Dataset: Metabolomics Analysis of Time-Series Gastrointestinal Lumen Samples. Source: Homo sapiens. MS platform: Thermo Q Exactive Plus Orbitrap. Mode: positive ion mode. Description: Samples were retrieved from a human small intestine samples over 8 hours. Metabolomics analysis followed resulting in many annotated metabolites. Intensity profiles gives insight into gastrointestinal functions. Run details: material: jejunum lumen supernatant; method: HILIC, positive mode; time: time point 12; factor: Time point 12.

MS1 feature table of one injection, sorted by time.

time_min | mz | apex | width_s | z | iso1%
7.08 | 458.7710 | 6.6e5 | 3 | - | -
7.08 | 124.9230 | 4.7e5 | 3 | - | -
7.08 | 156.0425 | 4.7e5 | 4 | - | -
7.08 | 330.1919 | 4.3e5 | 4 | 1 | 24
7.08 | 374.8095 | 4.0e5 | 4 | - | -
7.08 | 460.7693 | 2.6e5 | 3 | - | -
7.09 | 542.7326 | 5.7e5 | 3 | - | -
7.09 | 578.4180 | 4.3e5 | 2 | 1 | 37
7.09 | 544.7311 | 2.9e5 | 3 | - | -
7.09 | 86.0962 | 2.6e5 | 2 | - | -
7.10 | 242.1030 | 5.0e5 | 3 | - | -
7.10 | 110.0603 | 2.6e5 | 3 | - | -
7.11 | 113.1076 | 2.2e6 | 8 | - | -
7.11 | 249.1274 | 8.5e5 | 3 | 1 | 12
7.12 | 375.9375 | 2.9e5 | 2 | - | -
7.12 | 88.0759 | 2.3e6 | 5 | - | -
7.12 | 603.3726 | 5.1e5 | 2 | - | -
7.12 | 291.9758 | 4.7e5 | 3 | - | -
7.12 | 641.3288 | 3.7e5 | 2 | - | -
7.12 | 767.3513 | 3.6e5 | 2 | 1 | 61
7.12 | 377.0647 | 2.7e5 | 2 | - | -
7.13 | 218.0770 | 7.5e5 | 3 | - | -
7.13 | 359.2298 | 3.2e5 | 2 | - | -
7.13 | 295.1661 | 2.7e5 | 3 | - | -
7.13 | 106.0865 | 2.5e5 | 3 | - | -
7.14 | 141.1587 | 1.3e6 | 3 | - | -
7.14 | 77.0388 | 1.3e6 | 20 | - | -
7.14 | 214.1486 | 4.9e5 | 8 | - | -
7.14 | 95.1532 | 4.1e5 | 2 | - | -
7.15 | 118.0865 | 2.4e6 | 4 | - | -
7.15 | 141.0007 | 2.1e6 | 16 | - | -
7.15 | 529.3146 | 6.5e5 | 2 | 1 | 29
7.15 | 115.1233 | 1.2e6 | 15 | - | -
7.15 | 182.0583 | 3.0e5 | 2 | - | -
7.16 | 139.1233 | 2.4e6 | 9 | - | -
7.16 | 122.0637 | 6.3e5 | 2 | - | -
7.16 | 607.3828 | 3.8e5 | 6 | 1 | 38
7.16 | 196.0238 | 3.7e5 | 3 | - | -
7.17 | 118.0654 | 2.0e6 | 3 | - | -
7.17 | 214.0303 | 4.0e5 | 2 | - | -
7.18 | 488.3093 | 8.3e5 | 2 | 1 | 25
7.18 | 526.2652 | 8.2e5 | 2 | 1 | 21
7.18 | 100.1123 | 4.8e5 | 28 | - | -
7.18 | 280.1749 | 3.2e5 | 3 | 2 | 35
7.19 | 475.1723 | 7.4e5 | 3 | 1 | 26
7.19 | 88.0759 | 2.4e6 | 2 | - | -
7.19 | 118.0654 | 1.9e6 | 1 | - | -
7.19 | 115.1233 | 1.3e6 | 3 | - | -
7.19 | 405.2176 | 9.9e5 | 2 | 1 | 19
7.19 | 443.1737 | 8.4e5 | 2 | 1 | 18
7.20 | 560.3082 | 5.3e5 | 2 | - | -
7.21 | 116.1073 | 8.0e5 | 19 | - | -
7.21 | 228.0871 | 6.1e5 | 3 | 1 | 12
7.21 | 83.0605 | 5.1e5 | 3 | - | -
7.21 | 258.1094 | 2.8e5 | 3 | - | -
7.21 | 482.3125 | 2.6e5 | 3 | 1 | 35
7.22 | 88.0759 | 2.4e6 | 3 | - | -
7.22 | 767.3516 | 7.7e5 | 3 | 1 | 46
7.22 | 295.1661 | 6.6e5 | 3 | 1 | 12
7.24 | 113.1076 | 2.4e6 | 6 | - | -
7.24 | 118.0654 | 2.1e6 | 4 | - | -
7.24 | 115.1233 | 1.4e6 | 4 | - | -
7.24 | 100.1123 | 5.8e5 | 17 | - | -
7.24 | 288.1925 | 2.8e5 | 3 | - | -
7.24 | 279.1672 | 2.8e5 | 2 | 2 | 39
7.25 | 72.0810 | 6.7e5 | 3 | - | -
7.25 | 83.0605 | 5.4e5 | 10 | - | -
7.25 | 771.3828 | 5.2e5 | 3 | 1 | 59
7.25 | 769.3666 | 3.6e5 | 6 | 1 | 57
7.26 | 246.1088 | 5.9e5 | 3 | - | -
7.26 | 286.1293 | 4.6e5 | 3 | - | -
7.27 | 88.0759 | 2.4e6 | 3 | - | -
7.27 | 206.1361 | 4.2e5 | 3 | - | -
7.27 | 379.1984 | 2.8e5 | 3 | - | -
7.27 | 454.2082 | 2.7e5 | 2 | - | -
7.30 | 96.1594 | 1.1e6 | 1 | - | -
7.30 | 128.1404 | 5.7e5 | 3 | - | -
7.30 | 214.1459 | 4.8e5 | 15 | - | -
7.30 | 126.1369 | 1.2e6 | 3 | - | -
7.30 | 236.1499 | 1.2e6 | 3 | 1 | 12
7.30 | 185.1963 | 7.9e5 | 3 | - | -
7.30 | 541.2671 | 3.5e5 | 2 | - | -
7.30 | 176.0663 | 3.2e5 | 4 | - | -
7.30 | 149.1251 | 3.2e5 | 3 | - | -
7.30 | 64.1032 | 2.6e5 | 3 | - | -
7.32 | 102.1280 | 1.5e6 | 10 | - | -
7.32 | 141.1587 | 1.2e6 | 3 | - | -
7.32 | 95.1531 | 4.5e5 | 3 | - | -
7.32 | 196.0975 | 3.1e5 | 4 | - | -
7.33 | 277.0902 | 1.1e6 | 3 | 1 | 15
7.33 | 115.0869 | 5.1e5 | 3 | - | -
7.33 | 586.3361 | 3.6e5 | 3 | 1 | 13
7.33 | 238.1079 | 2.7e5 | 3 | - | -
7.34 | 284.0997 | 4.3e5 | 2 | - | -
7.35 | 72.0810 | 7.7e5 | 9 | - | -
7.35 | 88.1123 | 7.0e5 | 29 | - | -
7.35 | 514.3248 | 4.3e5 | 3 | 1 | 24
7.35 | 560.3095 | 2.8e5 | 4 | - | -
7.35 | 228.1236 | 2.6e5 | 6 | - | -
7.36 | 536.3070 | 2.7e5 | 3 | 1 | 45
7.37 | 139.1233 | 2.6e6 | 2 | - | -
7.37 | 62.0603 | 1.8e6 | 1 | - | -
7.37 | 214.0357 | 3.7e5 | 8 | - | -
7.38 | 115.1234 | 1.4e6 | 5 | - | -
7.38 | 116.1073 | 9.3e5 | 10 | - | -
7.38 | 135.1019 | 5.8e5 | 114 | - | -
7.38 | 479.2987 | 5.7e5 | 7 | 1 | 30
7.38 | 396.2140 | 3.7e5 | 2 | - | -
7.38 | 249.1276 | 3.3e5 | 3 | - | -
7.39 | 281.1504 | 1.6e6 | 3 | 1 | 15
7.39 | 224.1134 | 1.3e6 | 3 | 1 | 8
7.39 | 237.1240 | 9.5e5 | 3 | 1 | 17
7.39 | 246.0955 | 8.2e5 | 3 | 1 | 8
7.39 | 214.0328 | 4.8e5 | 25 | 1 | 9
7.40 | 115.1232 | 1.7e6 | 4 | - | -
7.41 | 129.1217 | 2.0e6 | 3 | 1 | 7
7.41 | 112.0953 | 4.1e5 | 39 | - | -
7.41 | 330.2031 | 3.2e5 | 10 | - | -
7.41 | 403.2561 | 2.7e5 | 2 | 1 | 27
7.43 | 72.0810 | 8.7e5 | 6 | - | -
7.45 | 113.1076 | 2.5e6 | 3 | - | -
7.45 | 118.0654 | 1.8e6 | 4 | - | -
7.45 | 240.1238 | 6.8e5 | 3 | - | -
7.45 | 114.0916 | 5.7e5 | 14 | - | -
7.46 | 220.0974 | 4.7e5 | 3 | 1 | 8
7.47 | 141.1390 | 7.9e5 | 29 | - | -
7.47 | 622.4189 | 4.6e5 | 3 | 1 | 43
7.47 | 212.1289 | 3.1e5 | 5 | - | -
7.48 | 88.0759 | 2.2e6 | 9 | - | -
7.48 | 352.1875 | 4.4e5 | 2 | 1 | 17
7.48 | 74.0848 | 3.7e5 | 10 | - | -
7.48 | 113.1076 | 2.6e6 | 2 | - | -
7.48 | 115.1233 | 1.8e6 | 6 | - | -
7.48 | 366.1555 | 4.7e5 | 3 | - | -
7.49 | 217.1551 | 1.8e6 | 3 | 1 | 10
7.49 | 74.0989 | 3.7e5 | 6 | - | -
7.51 | 113.1076 | 2.5e6 | 4 | - | -
7.51 | 282.1205 | 1.3e6 | 3 | 1 | 14
7.51 | 100.1123 | 5.2e5 | 7 | - | -
7.51 | 214.1452 | 4.8e5 | 10 | 1 | 8
7.52 | 150.0587 | 2.0e6 | 1 | 1 | 8
7.52 | 244.1122 | 4.1e5 | 3 | - | -
7.53 | 276.1350 | 6.5e5 | 2 | 1 | 15
7.53 | 295.1661 | 5.3e5 | 3 | 1 | 24
7.53 | 214.0358 | 3.2e5 | 4 | - | -
7.54 | 133.0321 | 6.8e5 | 3 | - | -
7.54 | 529.2954 | 5.9e5 | 3 | 1 | 27
7.54 | 194.0228 | 4.0e5 | 3 | - | -
7.54 | 104.0531 | 2.5e5 | 2 | - | -
7.55 | 102.1280 | 1.5e6 | 6 | - | -
7.55 | 160.0373 | 1.1e6 | 3 | 1 | 10
7.55 | 72.0810 | 8.5e5 | 6 | - | -
7.55 | 157.1027 | 3.9e5 | 3 | - | -
7.55 | 139.0524 | 2.9e5 | 3 | - | -
7.55 | 393.1375 | 5.1e5 | 3 | - | -
7.55 | 141.0823 | 4.2e5 | 3 | - | -
7.55 | 202.0731 | 3.0e5 | 2 | - | -
7.56 | 298.1156 | 7.5e5 | 3 | 1 | 11
7.56 | 623.3780 | 5.6e5 | 4 | 1 | 38
7.56 | 160.0972 | 5.5e5 | 4 | - | -
7.56 | 645.3603 | 2.7e5 | 3 | 1 | 35
7.57 | 115.1233 | 1.6e6 | 3 | - | -
7.57 | 446.2619 | 3.7e5 | 2 | - | -
7.57 | 267.1348 | 3.5e5 | 2 | - | -
7.57 | 87.0919 | 2.8e5 | 44 | - | -
7.57 | 407.1168 | 2.6e5 | 2 | - | -
7.58 | 237.1240 | 1.3e6 | 2 | 1 | 13
7.58 | 88.1123 | 7.1e5 | 11 | - | -
7.58 | 90.9768 | 2.7e5 | 11 | - | -
7.60 | 433.2376 | 5.4e5 | 3 | 1 | 19
7.61 | 88.0759 | 2.1e6 | 5 | - | -
7.61 | 102.1280 | 1.4e6 | 4 | - | -
7.61 | 100.1123 | 4.5e5 | 2 | - | -
7.61 | 236.1499 | 1.2e6 | 3 | 1 | 11
7.61 | 214.1473 | 4.4e5 | 4 | - | -
7.62 | 255.0983 | 5.5e5 | 3 | 1 | 14
7.62 | 74.0941 | 2.8e5 | 5 | - | -
7.63 | 187.1082 | 6.1e5 | 3 | 1 | 13
7.64 | 70.0653 | 1.1e6 | 2 | - | -
7.64 | 117.1389 | 5.7e5 | 19 | - | -
7.64 | 351.0325 | 8.9e5 | 2 | 1 | 13
7.64 | 394.9964 | 3.1e5 | 2 | - | -
7.64 | 281.1503 | 2.7e5 | 3 | - | -
7.65 | 357.1389 | 3.2e5 | 3 | - | -
7.66 | 118.0654 | 1.7e6 | 6 | - | -
7.66 | 194.1181 | 2.0e6 | 16 | 1 | 14
7.67 | 88.0759 | 2.1e6 | 4 | - | -
7.67 | 102.1280 | 1.5e6 | 2 | - | -
7.67 | 100.1123 | 4.7e5 | 3 | - | -
7.67 | 74.0940 | 4.0e5 | 2 | - | -
7.68 | 113.1076 | 2.6e6 | 3 | - | -
7.69 | 70.0653 | 1.8e6 | 4 | - | -
7.69 | 315.0394 | 9.5e5 | 4 | 1 | 10
7.69 | 72.0810 | 9.3e5 | 8 | - | -
7.69 | 117.1389 | 6.8e5 | 3 | - | -
7.69 | 309.0314 | 5.6e5 | 2 | 1 | 6
7.69 | 74.1081 | 3.7e5 | 3 | - | -
7.69 | 563.1254 | 2.8e5 | 2 | - | -
7.69 | 267.1348 | 2.5e5 | 3 | - | -
7.70 | 207.0593 | 1.1e6 | 3 | 1 | 10
7.70 | 140.0168 | 4.4e5 | 3 | - | -
7.72 | 246.0955 | 8.7e5 | 3 | 1 | 9
7.72 | 274.1770 | 2.6e5 | 3 | - | -
7.74 | 118.0654 | 1.5e6 | 6 | - | -
7.75 | 158.0677 | 6.7e5 | 11 | - | -
7.75 | 214.1492 | 4.2e5 | 7 | - | -
7.76 | 160.0972 | 8.0e5 | 2 | - | -
7.77 | 115.1233 | 1.9e6 | 13 | - | -
7.77 | 180.0496 | 1.8e6 | 14 | 1 | 4
7.77 | 90.9769 | 1.2e6 | 2 | - | -
7.77 | 88.1123 | 7.8e5 | 9 | - | -
7.77 | 226.0458 | 6.2e5 | 5 | - | -
7.77 | 156.1499 | 4.4e5 | 42 | 1 | 9
7.78 | 70.0653 | 2.3e6 | 9 | - | -
7.79 | 215.1395 | 4.1e5 | 4 | - | -
7.79 | 115.1233 | 1.7e6 | 12 | - | -
7.80 | 122.1085 | 9.1e5 | 2 | - | -
7.80 | 140.0685 | 4.6e5 | 3 | - | -
7.80 | 214.1452 | 3.6e5 | 4 | - | -
7.80 | 214.0308 | 3.5e5 | 4 | - | -
7.81 | 182.0818 | 1.3e6 | 11 | 1 | 12
7.81 | 203.1396 | 8.0e5 | 11 | 1 | 13
7.82 | 77.1092 | 6.8e5 | 10 | - | -
7.83 | 804.8468 | 2.6e5 | 9 | - | -
7.84 | 162.1129 | 2.2e6 | 7 | 1 | 8
7.85 | 64.0161 | 2.4e6 | 2 | 1 | 3
7.86 | 116.0709 | 1.8e6 | 5 | - | -
7.86 | 162.0506 | 1.0e6 | 7 | 1 | 6
7.86 | 122.1086 | 9.1e5 | 9 | - | -
7.86 | 770.8528 | 6.9e5 | 9 | 1 | 14
7.86 | 218.1521 | 6.0e5 | 6 | - | -
7.86 | 241.1553 | 4.9e5 | 11 | - | -
7.86 | 298.0258 | 3.0e5 | 9 | - | -
7.86 | 185.1153 | 2.9e5 | 6 | - | -
7.86 | 91.9802 | 2.9e5 | 4 | - | -
7.86 | 268.1275 | 2.6e5 | 5 | - | -
7.86 | 146.1180 | 2.5e5 | 6 | - | -
7.87 | 498.9025 | 1.9e6 | 7 | 1 | 8
7.87 | 170.1007 | 1.9e6 | 8 | 1 | 5
7.87 | 118.0654 | 1.8e6 | 5 | - | -
7.87 | 566.8901 | 1.3e6 | 9 | 1 | 11
7.87 | 345.1302 | 1.2e6 | 9 | - | -
7.87 | 266.1606 | 1.2e6 | 8 | 1 | 16
7.87 | 350.0855 | 9.5e5 | 7 | - | -
7.87 | 702.8652 | 9.5e5 | 9 | 1 | 11
7.87 | 634.8778 | 9.4e5 | 9 | 1 | 14
7.87 | 189.1239 | 8.8e5 | 9 | - | -
7.87 | 838.8407 | 6.0e5 | 9 | 1 | 15
7.87 | 167.0788 | 5.9e5 | 7 | - | -
7.87 | 306.0759 | 5.5e5 | 10 | - | -
7.87 | 372.0675 | 5.5e5 | 6 | 1 | 19
7.87 | 246.1456 | 5.4e5 | 6 | - | -
7.87 | 173.0789 | 3.9e5 | 11 | - | -
7.87 | 220.1677 | 3.5e5 | 6 | - | -
7.87 | 304.0600 | 3.4e5 | 5 | - | -
7.87 | 440.0551 | 3.3e5 | 5 | - | -
7.87 | 668.8717 | 3.3e5 | 6 | - | -
7.87 | 238.0883 | 3.1e5 | 8 | - | -
7.87 | 255.1014 | 3.1e5 | 6 | - | -
7.87 | 211.1058 | 3.0e5 | 7 | - | -
7.87 | 233.1503 | 4.6e5 | 11 | - | -
7.87 | 169.1704 | 4.3e5 | 71 | - | -
7.87 | 736.8586 | 3.1e5 | 9 | - | -
7.88 | 72.0810 | 1.7e6 | 9 | - | -
7.89 | 102.1279 | 1.7e6 | 2 | - | -
7.89 | 228.1236 | 3.7e5 | 6 | - | -
7.90 | 205.0687 | 4.3e5 | 8 | - | -
7.90 | 77.0388 | 1.4e6 | 36 | 1 | 8
7.90 | 219.1345 | 7.0e5 | 7 | - | -
7.90 | 152.0710 | 4.1e5 | 9 | - | -
7.90 | 328.1037 | 2.9e5 | 9 | - | -
7.91 | 359.2297 | 3.1e5 | 3 | - | -
7.92 | 118.0654 | 2.0e6 | 7 | - | -
7.93 | 203.0531 | 7.6e5 | 5 | - | -
7.93 | 100.1123 | 7.1e5 | 15 | - | -
7.93 | 347.0958 | 4.4e5 | 9 | 1 | 11
7.94 | 217.1550 | 2.8e5 | 3 | - | -
7.95 | 115.1233 | 2.2e6 | 3 | - | -
7.95 | 214.1489 | 5.8e5 | 6 | 1 | 8
7.95 | 347.1935 | 5.0e5 | 3 | - | -
7.95 | 259.0932 | 3.2e5 | 4 | - | -
7.96 | 100.1123 | 8.8e5 | 2 | - | -
7.96 | 214.0306 | 4.6e5 | 5 | - | -
7.96 | 214.1450 | 4.5e5 | 6 | 1 | 11
7.97 | 88.0759 | 2.4e6 | 7 | - | -
7.97 | 425.2517 | 9.2e5 | 7 | 1 | 20
7.97 | 140.1267 | 5.2e5 | 23 | - | -
7.97 | 261.1452 | 9.6e5 | 3 | 1 | 13
7.97 | 207.0804 | 3.5e5 | 3 | - | -
7.97 | 243.1345 | 2.9e5 | 2 | - | -
7.98 | 141.1390 | 1.6e6 | 19 | - | -
7.98 | 117.1389 | 9.2e5 | 42 | - | -
7.98 | 334.1981 | 4.8e5 | 3 | 1 | 17
7.99 | 116.1073 | 2.6e6 | 20 | - | -
7.99 | 115.1233 | 2.3e6 | 7 | - | -
7.99 | 479.1382 | 1.5e6 | 2 | 1 | 22
7.99 | 100.1123 | 9.1e5 | 2 | - | -
7.99 | 411.1482 | 7.9e5 | 2 | - | -
7.99 | 511.1644 | 4.3e5 | 4 | 1 | 21
7.99 | 157.1340 | 3.0e5 | 17 | - | -
7.99 | 75.0936 | 2.8e5 | 58 | - | -
8.00 | 98.0967 | 5.0e5 | 35 | - | -
8.00 | 223.1083 | 4.2e5 | 2 | - | -
8.00 | 253.1190 | 4.0e5 | 2 | - | -
8.00 | 295.1296 | 3.5e5 | 3 | - | -
8.00 | 144.1387 | 3.1e5 | 48 | - | -
8.01 | 145.1703 | 1.3e6 | 15 | - | -
8.01 | 122.0967 | 6.4e5 | 7 | - | -
8.01 | 214.0336 | 5.5e5 | 9 | - | -
8.01 | 349.1114 | 5.3e5 | 3 | 1 | 18
8.02 | 219.1344 | 2.1e6 | 2 | 1 | 9
8.02 | 182.1657 | 2.0e6 | 20 | - | -
8.02 | 143.1547 | 6.1e5 | 76 | - | -
8.03 | 88.0759 | 2.5e6 | 4 | - | -
8.03 | 213.1241 | 1.5e6 | 6 | 1 | 12
8.03 | 114.0916 | 1.4e6 | 15 | - | -
8.03 | 100.1123 | 8.9e5 | 6 | 1 | 11
8.03 | 290.1719 | 5.1e5 | 2 | 1 | 8
8.03 | 312.1538 | 4.3e5 | 2 | - | -
8.03 | 112.0953 | 3.6e5 | 43 | - | -
8.03 | 320.1823 | 3.4e5 | 2 | - | -
8.04 | 141.1390 | 1.5e6 | 30 | - | -
8.04 | 261.1452 | 8.6e5 | 3 | - | -
8.04 | 203.1395 | 4.7e5 | 2 | - | -
8.04 | 552.2676 | 3.6e5 | 3 | - | -
8.04 | 247.1297 | 2.8e5 | 2 | - | -
8.05 | 134.1179 | 8.4e5 | 62 | - | -
8.05 | 197.0902 | 8.3e5 | 3 | - | -
8.05 | 316.1275 | 4.1e5 | 2 | - | -
8.05 | 451.2176 | 3.0e5 | 3 | - | -
8.05 | 118.0654 | 2.5e6 | 7 | - | -
8.05 | 72.0810 | 1.9e6 | 2 | - | -
8.05 | 210.1972 | 1.7e6 | 17 | 1 | 13
8.05 | 294.1458 | 6.7e5 | 3 | - | -
8.05 | 429.2355 | 5.4e5 | 3 | 1 | 26
8.05 | 214.1453 | 5.2e5 | 5 | - | -
8.05 | 373.2821 | 3.1e5 | 3 | - | -
8.06 | 88.0759 | 2.6e6 | 5 | - | -
8.06 | 167.1547 | 1.0e6 | 73 | - | -
8.06 | 114.1110 | 4.4e5 | 24 | - | -
8.06 | 185.1654 | 3.7e5 | 28 | - | -
8.07 | 184.1814 | 1.7e6 | 28 | 1 | 13
8.07 | 349.1515 | 2.5e5 | 3 | - | -
8.08 | 175.1082 | 1.7e6 | 4 | - | -
8.08 | 198.0894 | 3.2e5 | 3 | - | -
8.09 | 226.1193 | 3.9e5 | 3 | - | -
8.09 | 256.0823 | 6.0e5 | 3 | 1 | 15
8.09 | 344.1824 | 3.7e5 | 3 | 1 | 12
8.09 | 245.0751 | 3.3e5 | 3 | - | -
8.10 | 102.1280 | 2.0e6 | 8 | - | -
8.10 | 115.1233 | 1.8e6 | 10 | - | -
8.10 | 365.1063 | 1.3e6 | 6 | 1 | 16
8.10 | 145.1703 | 1.1e6 | 4 | - | -
8.10 | 283.1295 | 3.6e5 | 3 | - | -
8.10 | 277.0859 | 3.2e5 | 3 | - | -
8.10 | 395.1934 | 2.5e5 | 3 | - | -
8.11 | 114.0916 | 1.3e6 | 4 | - | -
8.11 | 74.1083 | 4.1e5 | 6 | - | -
8.12 | 298.1382 | 7.4e5 | 3 | - | -
8.12 | 260.1613 | 7.4e5 | 3 | - | -
8.12 | 247.1296 | 6.8e5 | 3 | - | -
8.12 | 96.0810 | 5.1e5 | 67 | - | -
8.12 | 79.0214 | 4.9e5 | 14 | - | -
8.12 | 282.1431 | 3.9e5 | 3 | - | -
8.13 | 72.0810 | 1.9e6 | 6 | - | -
8.13 | 276.1562 | 1.6e6 | 3 | 1 | 13
8.13 | 258.1093 | 1.1e6 | 2 | - | -
8.13 | 280.0913 | 4.7e5 | 2 | - | -
8.13 | 303.1671 | 4.4e5 | 3 | - | -
8.13 | 74.0843 | 3.2e5 | 2 | - | -
8.13 | 325.1493 | 2.7e5 | 3 | - | -
8.13 | 393.1378 | 2.6e5 | 2 | - | -
8.14 | 88.0759 | 2.5e6 | 3 | - | -
8.15 | 320.1826 | 8.4e5 | 3 | 1 | 17
8.15 | 342.1646 | 3.2e5 | 3 | - | -
8.16 | 219.1345 | 2.2e6 | 3 | 1 | 10
8.16 | 102.1280 | 1.8e6 | 6 | - | -
8.16 | 265.1224 | 1.5e6 | 5 | - | -
8.16 | 405.2354 | 1.0e6 | 2 | 1 | 19
8.16 | 290.1719 | 7.9e5 | 3 | 1 | 13
8.16 | 287.1043 | 7.5e5 | 4 | 1 | 12
8.16 | 479.1385 | 6.9e5 | 2 | 1 | 16
8.16 | 427.2177 | 4.9e5 | 2 | - | -
8.16 | 312.1540 | 4.5e5 | 2 | - | -
8.16 | 214.0711 | 2.6e5 | 18 | - | -
8.16 | 239.1034 | 3.0e5 | 2 | - | -
8.17 | 289.1402 | 2.5e5 | 5 | - | -
8.18 | 141.0007 | 2.5e6 | 57 | - | -
8.18 | 176.0922 | 1.4e6 | 2 | 1 | 6
8.18 | 214.0321 | 6.1e5 | 5 | - | -
8.18 | 280.1298 | 4.6e5 | 2 | 1 | 10
8.19 | 88.0759 | 2.6e6 | 5 | - | -
8.19 | 72.0810 | 1.5e6 | 3 | - | -
8.20 | 266.1659 | 2.6e6 | 2 | - | -
8.20 | 136.0993 | 2.1e6 | 3 | 1 | 9
8.20 | 116.1073 | 2.0e6 | 12 | - | -
8.20 | 133.0804 | 1.9e6 | 3 | 1 | 8
8.20 | 77.0388 | 1.5e6 | 19 | 1 | 9
8.20 | 157.0779 | 1.4e6 | 3 | 1 | 3
8.20 | 269.1847 | 1.4e6 | 2 | - | -
